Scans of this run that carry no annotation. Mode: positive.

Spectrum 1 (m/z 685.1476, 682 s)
strong (>30%): 117.0899 679.4700 563.3799 496.3250 389.2533 438.2903 380.2580 525.3534 155.0779 467.8244 409.2671 467.3091 680.4523 337.1099 409.7762 380.7494 447.3044 621.4209 313.1955 186.1249 505.3400 622.4283 157.1065

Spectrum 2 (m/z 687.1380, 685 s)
strong (>30%): 687.1381
weak (<5%): 467.3089 679.4575 621.4257 380.2461 389.2523 409.2682 351.2311 496.8330 496.3304 447.2970 505.3444 438.2916 563.3770 342.2220 261.1360 313.2066 554.8771 117.0909 233.1800 438.7886 175.1353 409.7702 331.2131 506.3435 680.4706 467.8106 487.3359 380.7505 564.3845 661.4522 117.9569 371.2466

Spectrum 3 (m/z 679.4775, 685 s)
strong (>30%): 365.1375 337.1071 438.2900
medium (5-30%): 380.2514 366.1434 496.3342 447.2917 409.2668 467.3068 409.7690 677.4065 389.2548 467.8078 525.3521 438.7910 563.3790 371.2482 505.3387 338.1104 117.0892 621.4255 186.1232 496.8178 554.3843 554.8810 313.2021 525.8588 331.2049 677.1085 612.4117 487.3271 175.1330 583.3956 380.7419 87.0451
weak (<5%): 233.1760

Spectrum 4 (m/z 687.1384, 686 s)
strong (>30%): 687.1380
weak (<5%): 438.2912 496.3348 467.8129 409.2642 447.2945 505.3403 621.4262 679.4697 563.3829 467.3139 525.3591 554.3668 380.2481 389.2488 117.0934 438.7940 174.0710 409.7734 313.2032 175.1350 371.2421 680.4725 99.0817 448.2898 233.1740 342.2206 400.2645 670.4591 380.7433 175.0707 331.2062 612.9181 466.3005

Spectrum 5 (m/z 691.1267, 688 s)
strong (>30%): 687.4733 687.8074 688.1427
medium (5-30%): 687.1420 688.4656
weak (<5%): 621.4293

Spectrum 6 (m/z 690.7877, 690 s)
strong (>30%): 687.4717 687.1365 687.8054
medium (5-30%): 688.1408 688.4749 686.8028

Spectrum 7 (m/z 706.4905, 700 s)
strong (>30%): 706.4844
medium (5-30%): 365.1386 438.2910
weak (<5%): 389.2486 525.8523 467.8126 380.2499 505.3420 467.3166 679.4587 563.3821 409.2608 447.2917 612.4250 117.0909 157.1036 409.7663 526.3569 690.4703 553.3741 621.4373 366.1310

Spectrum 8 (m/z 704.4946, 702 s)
strong (>30%): 365.1350 438.2881
medium (5-30%): 505.3368 389.2497 467.3062 525.3525 366.1477 563.3832 496.8363 621.4097 313.1958 409.2686 447.2895 496.3282 525.8445 157.1025 233.1794 429.2913 553.8676 175.1396 679.4653

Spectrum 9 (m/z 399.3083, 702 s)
strong (>30%): 399.3112
medium (5-30%): 115.9644 117.9596 397.2902 375.9591

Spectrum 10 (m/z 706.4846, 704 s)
strong (>30%): 706.4854
medium (5-30%): 365.1387
weak (<5%): 380.2477 438.2939 496.3368 679.4617 467.3082 438.7874 496.8237 409.2703 186.1254 563.3752 505.3357 554.3651 117.0923 467.8132 525.8536 447.2955 365.1006 175.1349 583.8975 524.3446 621.4227 331.2096 157.1205 622.4265 389.2527 313.1963 680.4704 273.1809 371.2399 380.7454 487.3223 366.1377 351.2233

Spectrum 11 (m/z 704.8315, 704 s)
strong (>30%): 365.1386 380.2523
medium (5-30%): 525.3578 496.3359 438.2893 409.2708 447.2907 467.3116 679.4630 389.2558 563.3791 621.4152 351.7214 438.7926 554.3665 215.1421 582.3843 232.1159 186.1242 612.4221 525.8480 505.3340 467.7991 409.7654 554.8685 496.8392 313.1989 497.3380 117.0907 468.3145 331.2111 564.3742 99.0830

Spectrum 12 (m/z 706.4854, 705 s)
strong (>30%): 706.4850
medium (5-30%): 365.1382
weak (<5%): 438.2893 467.3091 389.2527 447.2941 467.8118 525.3511 409.2679 679.4651 496.8303 563.3775 505.3389 117.0915 380.2466 496.3239 342.2233 554.3766 438.7916 680.4589 621.4246 366.1394 371.2346 525.8538 175.1308 331.2128 186.1234 409.7733 583.8887 115.0754 554.8732 497.3359 197.1154

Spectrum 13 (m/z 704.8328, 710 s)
strong (>30%): 365.1350 496.3336 409.2675 447.2961 438.2891 467.3112 438.7917 563.3802 467.8082 505.3362 380.2526 621.4202 679.4623 554.3732 409.7719 496.8322
medium (5-30%): 313.2036 157.1052 233.1767 583.4019 525.8538 366.1389 117.0912 186.1241 389.2499 351.2265 661.4537 313.7012 429.2834 448.3018 371.2409 554.8672

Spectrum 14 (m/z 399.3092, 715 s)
strong (>30%): 399.3086
medium (5-30%): 115.9643 116.9724 133.9736 149.9839 117.9567

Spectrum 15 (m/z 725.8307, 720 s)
strong (>30%): 725.8302
medium (5-30%): 380.2485
weak (<5%): 525.3520

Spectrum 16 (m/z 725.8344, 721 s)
strong (>30%): 725.8309
weak (<5%): 496.3297 313.1967

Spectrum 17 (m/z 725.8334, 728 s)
strong (>30%): 725.8303
weak (<5%): 438.2877 447.2883 679.4532 467.3127 371.2378 337.1027 389.2446 525.3543 724.1537

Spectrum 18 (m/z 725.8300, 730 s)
strong (>30%): 725.8314
medium (5-30%): 226.9500 320.8660 388.8547 252.8749
weak (<5%): 158.9643 723.5394 456.8459 306.8996 664.4654 541.4828 540.4779 706.1512 318.9054

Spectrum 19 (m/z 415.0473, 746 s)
strong (>30%): 149.0598 105.0335
medium (5-30%): 283.0257 239.0008 212.9861 150.0631 150.9854 195.0090 265.0165 220.9886
weak (<5%): 194.9744 168.9933 257.0103 230.9965 284.0289 240.0049

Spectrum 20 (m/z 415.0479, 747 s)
strong (>30%): 149.0603
medium (5-30%): 105.0338 283.0262 239.0010 212.9842 150.0634 150.9843 265.0157 195.0104 220.9901 194.9728 168.9955 284.0300
weak (<5%): 230.9935 177.0004 204.9682 415.0453 240.0090

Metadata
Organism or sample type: Homo sapiens
MS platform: maXis
Preparation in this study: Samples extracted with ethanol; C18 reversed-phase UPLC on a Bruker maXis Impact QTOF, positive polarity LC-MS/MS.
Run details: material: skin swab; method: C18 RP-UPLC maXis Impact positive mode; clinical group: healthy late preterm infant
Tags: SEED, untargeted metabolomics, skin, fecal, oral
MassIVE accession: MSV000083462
